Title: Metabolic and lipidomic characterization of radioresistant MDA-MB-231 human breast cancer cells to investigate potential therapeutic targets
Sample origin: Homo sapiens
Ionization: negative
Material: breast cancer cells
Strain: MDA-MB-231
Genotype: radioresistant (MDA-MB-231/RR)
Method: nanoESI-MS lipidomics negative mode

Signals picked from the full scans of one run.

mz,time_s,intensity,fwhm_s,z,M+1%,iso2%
606.9,31,6.4e3,3,-,-,-
816.5,31,5.1e3,2,-,-,-
614.2,31,4.9e3,4,-,-,-
509.1,31,4.4e3,2,-,-,-
811.4,31,3.1e3,7,-,-,-
820.4,31,2.9e3,4,-,-,-
590.2,31,5.8e3,12,1,50,-
560.8,31,5.6e3,3,-,-,-
559.3,31,5.0e3,1,-,-,-
599.7,31,4.5e3,4,-,-,-
809.8,31,4.4e3,7,-,-,-
624.2,31,3.4e3,5,-,-,-
608.9,31,8.2e3,14,-,-,-
718.6,31,6.0e3,5,-,-,-
775.5,31,3.5e3,4,-,-,-
539.0,31,5.9e3,3,-,-,-
718.8,31,5.1e3,2,-,-,-
597.3,31,4.6e3,10,-,-,-
819.5,31,4.3e3,5,-,-,-
589.8,31,4.1e3,3,-,-,-
1014.5,31,3.1e3,8,-,-,-
816.2,31,3.0e3,1,1,77,-
747.6,31,8.2e3,6,-,-,-
608.3,31,7.3e3,4,-,-,-
607.2,31,4.9e3,2,-,-,-
511.3,31,3.7e3,2,-,-,-
1039.8,31,3.4e3,6,-,-,-
807.3,31,8.0e3,6,-,-,-
832.7,31,3.7e3,13,-,-,-
581.0,31,3.3e3,1,-,-,-
760.0,31,8.0e3,2,-,-,-
614.4,31,5.2e3,2,-,-,-
750.6,31,4.0e3,6,-,-,-
626.2,31,3.5e3,7,-,-,-
581.4,31,3.5e3,2,-,-,-
557.7,31,3.3e3,2,-,-,-
589.3,31,3.3e3,5,-,-,-
783.0,31,3.0e3,3,-,-,-
559.0,32,7.6e3,5,-,-,-
592.3,32,5.8e3,2,-,-,-
